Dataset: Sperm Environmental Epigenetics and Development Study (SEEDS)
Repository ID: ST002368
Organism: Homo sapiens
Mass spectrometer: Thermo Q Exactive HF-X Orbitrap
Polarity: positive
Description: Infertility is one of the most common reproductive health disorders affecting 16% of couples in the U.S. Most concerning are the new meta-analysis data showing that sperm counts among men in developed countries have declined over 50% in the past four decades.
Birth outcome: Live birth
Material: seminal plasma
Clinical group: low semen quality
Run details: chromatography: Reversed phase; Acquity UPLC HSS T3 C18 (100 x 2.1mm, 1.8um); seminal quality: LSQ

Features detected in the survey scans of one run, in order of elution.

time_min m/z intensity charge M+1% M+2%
0.77 146.1177 7.5e7 - - -
0.77 394.5306 7.4e7 3 58 -
0.77 84.0445 5.5e7 - - -
0.77 118.1227 5.0e7 - - -
0.77 377.1303 4.0e7 1 13 -
0.77 176.1283 3.2e7 - - -
0.77 395.8463 2.6e7 - - -
0.79 158.0813 2.5e7 - - -
0.82 215.0163 6.3e7 1 6 -
0.82 157.0110 4.2e7 - - -
0.82 175.0239 3.8e7 - - -
0.84 277.1030 1.6e8 1 11 -
0.84 187.0578 4.0e7 1 5 -
0.84 98.9842 3.8e7 - - -
0.86 104.1071 1.7e8 - - -
0.86 160.1333 7.1e7 1 9 -
0.88 177.0395 1.1e8 - - -
0.88 199.0214 2.8e7 - - -
0.88 467.5435 2.7e7 3 68 -
0.89 104.1071 1.9e8 - - -
0.89 72.0808 7.1e7 - - -
0.89 157.0246 6.7e7 1 5 3
0.89 174.0875 2.5e7 1 5 -
0.89 369.1877 2.4e7 3 55 -
0.92 118.0863 3.0e9 1 4 -
0.94 118.0862 3.1e9 1 4 -
0.98 204.1231 2.6e9 1 10 1
0.98 230.1136 1.1e8 1 10 -
0.98 186.1126 4.5e7 - - -
1.04 280.1391 3.7e7 1 11 -
1.06 378.1508 2.0e8 1 15 2
1.06 358.3743 1.5e8 - - -
1.06 358.5747 1.4e8 - - -
1.06 447.7162 1.2e8 2 50 -
1.06 447.9668 1.0e8 - - -
1.06 358.7752 7.2e7 - - -
1.06 155.0284 5.2e7 2 13 -
1.06 596.6196 2.8e7 3 78 -
1.06 358.9757 2.7e7 - - -
1.08 104.1071 8.2e7 - - -
1.08 190.9639 3.1e7 1 4 5
1.08 208.0605 2.7e7 - - -
1.10 319.1401 2.6e8 - - -
1.10 104.1071 8.3e7 - - -
1.12 139.0025 2.9e7 - - -
1.13 104.1071 8.7e7 - - -
1.13 204.0868 4.8e7 - - -
1.13 447.1989 3.8e7 - - -
1.15 215.0163 1.1e9 - - -
1.15 193.0345 8.6e7 1 6 -
1.15 210.0609 4.5e7 - - -
1.15 87.0078 2.6e7 - - -
1.17 169.0357 1.1e9 - - -
1.19 361.0625 3.0e7 1 11 -
1.21 187.1079 4.2e7 1 10 -
1.23 129.0184 4.2e8 - - -
1.23 175.0239 1.0e8 - - -
1.23 308.0212 7.7e7 2 20 -
1.23 195.1110 5.6e7 - - -
1.23 407.0433 4.2e7 - - -
1.23 212.0079 4.1e7 1 3 2
1.23 244.0792 2.9e7 - - -
1.23 438.9810 2.5e7 - - -
1.25 282.1197 3.4e7 - - -
1.25 199.1135 2.6e7 - - -
1.27 262.1285 9.7e7 1 12 -
1.29 104.1071 8.3e7 - - -
1.29 210.5976 5.0e7 - - -
1.31 248.1493 2.7e8 1 12 -
1.31 330.6692 7.8e7 2 27 -
1.31 269.1132 5.1e7 - - -
1.37 235.0609 6.4e8 1 6 3
1.37 177.0579 3.0e8 1 7 3
1.37 166.0725 2.4e8 1 6 -
1.37 335.0976 1.7e8 1 9 6
1.37 159.0474 1.6e8 1 6 4
1.37 135.0109 1.1e8 1 3 3
1.37 232.0525 3.8e7 - - -
1.37 236.0607 3.1e7 1 23 3
1.37 261.0609 2.5e7 - - -
1.41 130.0501 1.0e8 1 6 1
1.41 308.1459 4.3e7 2 24 -
1.45 104.1071 6.5e7 - - -
1.45 139.0027 3.2e7 1 7 -
1.48 185.6080 3.2e7 - - -
1.49 310.1396 2.3e9 1 16 -
1.49 332.1216 4.4e7 - - -
1.49 84.0445 2.6e7 1 4 -
1.49 223.0637 2.4e7 - - -
1.52 259.1036 5.3e7 - - -
1.56 147.0441 4.1e8 1 9 -
1.56 91.0543 2.4e8 1 6 -
1.56 248.1492 2.1e8 - - -
1.56 95.0492 1.6e8 1 6 -
1.57 182.0813 9.7e9 1 10 1
1.57 136.0758 2.1e9 1 9 -
1.57 165.0547 1.8e9 1 10 1
1.57 123.0442 8.9e8 1 0 -
1.57 119.0493 4.5e8 1 8 -
1.57 124.0476 6.8e7 1 5 -
1.57 363.1549 6.1e7 1 16 -
1.57 137.0598 4.1e7 1 8 -
1.57 183.0786 2.8e7 1 14 -
1.57 118.0652 2.7e7 1 10 -
1.57 103.0543 2.6e7 1 8 -
1.60 147.0442 3.1e8 1 11 1
1.60 91.0543 2.1e8 1 7 -
1.60 95.0492 1.4e8 1 7 -
1.60 204.0632 3.2e7 1 12 -
1.62 136.0758 8.6e8 - - -
1.70 365.1674 7.4e7 2 31 -
1.72 113.0346 2.3e9 - - -
1.72 267.0587 5.0e8 1 10 1
1.72 245.0769 5.0e8 1 10 1
1.72 489.1466 3.0e7 - - -
1.72 115.0391 2.9e7 - - -
1.72 96.0081 2.8e7 - - -
1.74 288.2029 5.8e8 1 13 -
1.74 233.1132 2.4e7 - - -
1.76 86.0965 1.4e9 1 6 -
1.76 132.0999 3.2e7 1 14 -
1.78 132.1050 3.3e7 - - -
1.80 133.1054 2.2e8 1 9 1
1.80 104.1071 3.4e7 - - -
1.80 154.0840 2.8e7 - - -
1.82 448.2040 7.9e7 1 18 2
1.85 86.0966 2.8e8 - - -
1.92 132.1019 5.1e9 1 6 -
1.92 86.0965 9.3e8 1 6 -
2.03 133.1058 3.5e7 - - -
2.05 127.0368 5.4e7 1 4 -
2.08 104.1071 3.6e7 - - -
2.18 218.1389 4.1e8 1 10 1
2.18 294.1548 2.4e7 1 12 -
2.25 331.1613 4.7e7 2 29 -
2.32 364.1566 2.4e7 3 54 -
2.37 395.1908 1.5e8 2 37 -
2.37 409.9413 6.1e7 2 36 -
2.37 410.1920 4.9e7 - - -
2.37 365.6596 2.5e7 2 30 -
2.42 395.6829 5.5e7 2 34 -
2.45 387.1816 6.4e7 - - -
2.45 387.4323 4.8e7 - - -
2.50 280.4878 1.4e8 - - -
2.50 104.1071 2.9e7 - - -
2.55 132.1021 6.6e7 - - -
2.57 168.0633 1.5e8 1 6 -
2.59 175.0480 2.9e7 - - -
2.62 132.1021 5.4e7 - - -
2.62 259.6321 3.6e7 - - -
2.62 331.1612 2.9e7 2 30 -
2.74 104.1071 2.6e7 - - -
2.76 184.0607 3.4e7 1 9 -
2.78 395.6827 1.0e8 2 36 -
2.81 287.1770 4.4e8 2 28 -
2.90 262.1650 5.5e7 - - -
2.90 424.1935 5.4e7 2 38 -
2.95 253.1183 3.1e8 1 13 -
2.97 257.1131 3.3e7 1 12 -
3.00 424.1934 9.3e7 2 39 -
3.00 472.4835 2.6e7 2 49 -
3.00 472.7341 2.6e7 - - -
3.32 287.1770 4.3e7 - - -
3.32 564.5842 3.4e7 - - -
3.34 439.1825 5.3e7 - - -
3.37 166.0864 5.0e9 1 9 -
3.37 120.0809 2.4e9 1 8 -
3.37 91.0543 2.7e7 - - -
3.37 104.0577 2.4e7 - - -
3.38 120.0809 2.2e9 1 9 -
3.38 131.0493 5.4e7 1 11 -
3.45 104.1071 2.5e7 - - -
3.48 482.7224 5.1e8 - - -
3.48 482.9725 5.1e8 - - -
3.55 167.0565 4.3e7 - - -
3.60 431.9697 2.8e7 2 42 -
3.60 432.2204 2.4e7 - - -
3.63 351.6983 2.7e7 2 27 -
3.72 340.1502 2.7e7 - - -
3.72 482.9678 2.6e7 2 52 -
3.74 232.1543 5.0e9 1 2 1
3.74 85.0285 7.2e7 1 5 -
3.74 448.4568 6.4e7 - - -
3.74 463.3014 4.1e7 - - -
3.74 173.0810 4.0e7 1 7 -
3.76 492.2327 2.6e7 2 46 -
3.76 492.4834 2.5e7 - - -
3.79 311.1237 1.3e8 - - -
3.81 249.0765 1.9e8 1 7 3
3.88 116.9860 2.5e7 - - -
3.93 245.6473 2.9e8 - - -
4.08 398.4739 1.4e9 - - -
4.08 398.7237 1.2e9 - - -
4.08 449.5602 2.3e8 - - -
4.30 368.5245 6.4e7 - - -
4.33 468.8957 1.1e9 3 68 -
4.33 702.8397 2.9e8 2 68 -
4.33 552.7625 4.3e7 - - -
4.37 409.5546 3.7e8 3 66 -
4.37 581.2733 1.6e8 2 59 -
4.37 505.7911 2.5e7 2 48 -
4.40 337.5295 1.2e8 3 52 -
4.42 425.9016 7.7e7 - - -
4.44 549.0004 4.0e8 - - -
4.44 548.7499 3.4e8 2 72 -
4.44 468.8955 3.0e8 3 73 -
4.44 549.5015 1.2e8 - - -
4.44 731.6648 1.0e8 - - -
4.44 439.4015 6.9e7 - - -
4.44 702.8399 6.6e7 2 70 -
4.44 439.6020 4.3e7 - - -
4.47 188.0707 1.8e8 1 12 -
4.47 384.1149 1.8e8 1 16 -
4.47 205.0972 1.8e8 1 12 -
4.47 252.0727 9.8e7 - - -
4.51 668.3056 4.3e8 2 65 -
4.51 458.5214 3.1e7 3 61 -
4.54 595.7944 7.6e7 - - -
4.56 229.1547 8.2e7 - - -
4.56 331.1975 5.2e7 - - -
4.61 432.2091 1.4e8 1 18 -
4.61 235.5816 2.4e7 - - -
4.63 116.0707 3.2e7 - - -
4.68 229.1548 3.1e8 1 12 1
4.68 445.2169 5.8e7 - - -
4.68 205.0472 2.6e7 - - -
4.70 116.0707 3.4e7 1 5 -
4.78 517.2509 2.1e8 - - -
4.78 517.0004 1.9e8 2 70 -
4.78 247.1442 2.9e7 - - -
4.86 380.6955 1.2e8 - - -
4.90 149.0123 2.4e7 - - -
4.96 246.1701 3.7e8 1 13 1
4.96 642.5321 2.5e7 - - -
5.03 261.1445 3.7e7 - - -
5.05 395.8632 1.3e8 - - -
5.05 396.1976 3.4e7 - - -
5.05 523.2502 2.9e7 3 76 -
5.07 366.1844 5.0e8 - - -
5.07 471.9995 3.0e7 - - -
5.07 471.7487 2.8e7 2 53 -
5.10 116.9860 3.1e7 - - -
5.15 164.9846 3.4e7 - - -
5.15 116.9860 3.2e7 - - -
5.15 149.0123 2.8e7 - - -
5.18 246.1701 3.3e7 - - -
5.23 116.9860 3.4e7 - - -
5.25 261.1444 1.5e8 - - -
5.28 653.0730 1.0e8 - - -
5.28 652.8225 7.4e7 2 104 -
5.28 522.6598 6.8e7 - - -
5.28 522.8602 5.3e7 - - -
5.28 522.4593 4.9e7 - - -
5.28 523.0607 2.7e7 - - -
5.43 180.0655 8.2e7 - - -
5.43 202.0474 6.2e7 - - -
5.43 105.0336 5.6e7 - - -
5.56 522.0286 5.7e7 - - -
5.56 384.6891 5.4e7 - - -
5.56 521.7780 5.1e7 2 70 -
5.64 164.9846 3.6e7 - - -
5.66 149.0123 3.3e7 - - -
5.66 421.3062 2.6e7 - - -
5.82 116.9860 3.5e7 - - -
5.98 149.0123 3.7e7 - - -
6.10 341.6795 1.1e8 - - -
6.10 263.1390 8.6e7 1 15 1
6.10 116.9860 3.1e7 - - -
6.15 583.3010 1.3e8 - - -
6.15 583.0505 1.0e8 - - -
6.15 302.1960 7.1e7 1 16 -
6.18 554.6799 3.6e8 - - -
6.18 554.8801 2.9e8 - - -
6.18 554.4796 2.3e8 1 10 -
6.18 693.0980 2.3e8 2 44 -
6.18 462.4007 1.9e8 3 46 -
6.18 555.0804 1.6e8 - - -
6.18 692.8475 1.4e8 2 126 -
6.18 462.2337 1.3e8 3 117 -
6.18 555.2809 7.3e7 - - -
6.18 923.4613 3.0e7 3 134 -
6.26 149.0123 3.9e7 - - -
6.28 689.8402 3.2e7 - - -
6.39 612.3397 1.9e8 - - -
6.39 612.5901 1.3e8 - - -
6.44 164.9846 4.0e7 - - -
6.52 479.3117 4.0e7 - - -
6.65 149.0123 4.4e7 - - -
6.65 164.9846 4.0e7 - - -
6.65 116.9860 3.7e7 - - -
6.68 481.3275 2.5e7 - - -
6.76 164.9846 3.9e7 - - -
6.83 506.2863 7.4e7 - - -
6.83 776.7899 5.3e7 - - -
6.83 647.4927 5.2e7 - - -
6.83 776.5896 5.2e7 1 7 -
6.83 647.3257 4.3e7 3 84 -
6.83 776.9904 4.1e7 - - -
6.83 555.1375 3.1e7 - - -
6.83 554.9943 2.7e7 - - -
6.83 777.1909 2.5e7 - - -
6.83 776.3891 2.4e7 1 51 -
6.89 149.0123 4.6e7 - - -
6.97 164.9845 4.0e7 - - -
7.02 116.9860 3.2e7 - - -
7.05 545.7679 1.6e8 2 56 -
7.10 488.7462 2.9e7 2 51 -
7.17 506.2865 6.1e7 1 28 -
7.17 373.2445 3.5e7 - - -
7.23 738.0497 4.9e7 - - -
7.23 885.4583 3.5e7 - - -
7.23 885.6588 3.2e7 - - -
7.23 885.2580 2.9e7 1 17 -
7.23 738.3836 2.8e7 - - -
7.25 304.2117 5.2e7 - - -
7.25 737.8829 4.0e7 3 110 -
7.28 745.3871 5.8e7 1 3 -
7.28 745.2203 4.6e7 3 112 -
7.28 894.2634 4.0e7 1 7 -
7.28 894.4639 3.4e7 - - -
7.28 745.7211 3.4e7 - - -
7.28 894.0631 3.2e7 1 18 -
7.28 639.0470 2.6e7 - - -
7.33 506.2864 6.5e7 1 28 -
7.49 116.9860 3.3e7 - - -
7.49 546.2599 2.9e7 2 52 -
7.52 149.0123 4.9e7 - - -
7.70 149.0123 5.0e7 - - -
7.92 149.0123 5.0e7 - - -
8.02 139.0730 2.5e7 - - -
8.08 405.3112 4.8e7 - - -
8.18 286.2012 3.0e7 1 16 -
8.21 516.2961 3.6e7 1 31 -
8.23 514.2805 6.5e7 1 32 -
8.29 149.0123 5.5e7 - - -
8.37 365.1935 2.7e7 1 20 -
8.47 723.8576 1.2e8 2 45 -
8.47 579.2874 1.1e8 - - -
8.47 579.4877 9.3e7 - - -
8.47 723.6071 7.7e7 2 126 -
8.47 579.0870 7.5e7 - - -
8.47 579.6882 5.4e7 - - -
8.52 149.0123 5.6e7 - - -
8.55 139.0730 3.1e7 - - -
8.73 139.0731 3.0e7 - - -
8.76 185.1150 3.5e7 1 8 -
8.87 205.0601 3.2e7 - - -
8.87 183.0782 2.6e7 - - -
8.89 149.0123 6.1e7 - - -
8.95 793.7904 2.1e8 1 3 -
8.95 793.5904 1.8e8 1 10 -
8.95 793.9905 1.6e8 1 1 -
8.95 793.3902 9.2e7 1 46 -
8.95 794.1908 8.9e7 - - -
8.95 661.8266 4.6e7 - - -
8.97 232.1619 2.5e7 2 28 -
9.02 393.2245 3.8e8 1 22 2
9.02 317.2109 2.3e8 1 22 -
9.02 353.2320 1.6e8 1 23 -
9.02 299.2004 1.3e8 1 21 -
9.02 335.2214 1.0e8 1 21 -
9.02 246.1650 5.5e7 1 4 -
9.02 409.1896 2.8e7 1 19 -
9.02 281.1898 2.5e7 - - -
9.12 450.2851 3.1e7 1 27 -
9.17 463.3167 1.3e8 1 29 -
9.17 490.2913 1.2e8 1 28 -
9.17 247.1728 6.0e7 - - -
9.24 395.2404 1.7e8 1 21 -
9.24 319.2267 1.0e8 1 21 -
9.24 301.2161 6.8e7 1 22 -
9.24 355.2478 6.8e7 1 21 -
9.24 337.2372 5.4e7 1 22 -
9.27 227.1254 5.9e7 1 10 -
9.27 195.0993 3.8e7 1 10 -
9.27 116.9860 3.6e7 - - -
9.29 492.3070 3.3e7 - - -
9.32 465.3324 6.8e7 - - -
9.34 391.2089 1.9e8 1 21 -
9.34 351.2164 6.7e7 1 21 -
9.34 315.1953 4.9e7 1 20 -
9.34 333.2058 4.8e7 1 23 -
9.34 297.1847 2.7e7 1 21 -
9.39 490.2913 1.2e8 1 29 -
9.39 288.2168 2.6e7 - - -
9.41 149.0123 6.1e7 - - -
9.41 164.9846 5.4e7 1 3 37
9.41 139.0730 3.6e7 - - -
9.51 246.1651 2.4e7 2 29 -
9.53 391.2090 9.6e8 1 22 2
9.53 351.2165 7.6e8 1 22 2
9.53 333.2059 6.1e8 1 22 2
9.53 315.1954 5.5e8 1 22 2
9.53 297.1848 2.2e8 1 21 -
9.53 492.3070 4.6e7 - - -
9.53 279.1743 4.0e7 1 17 -
9.53 407.1742 3.5e7 1 19 -
9.53 261.1848 2.6e7 1 16 -
9.53 231.1380 2.4e7 - - -
9.57 139.0730 3.8e7 - - -
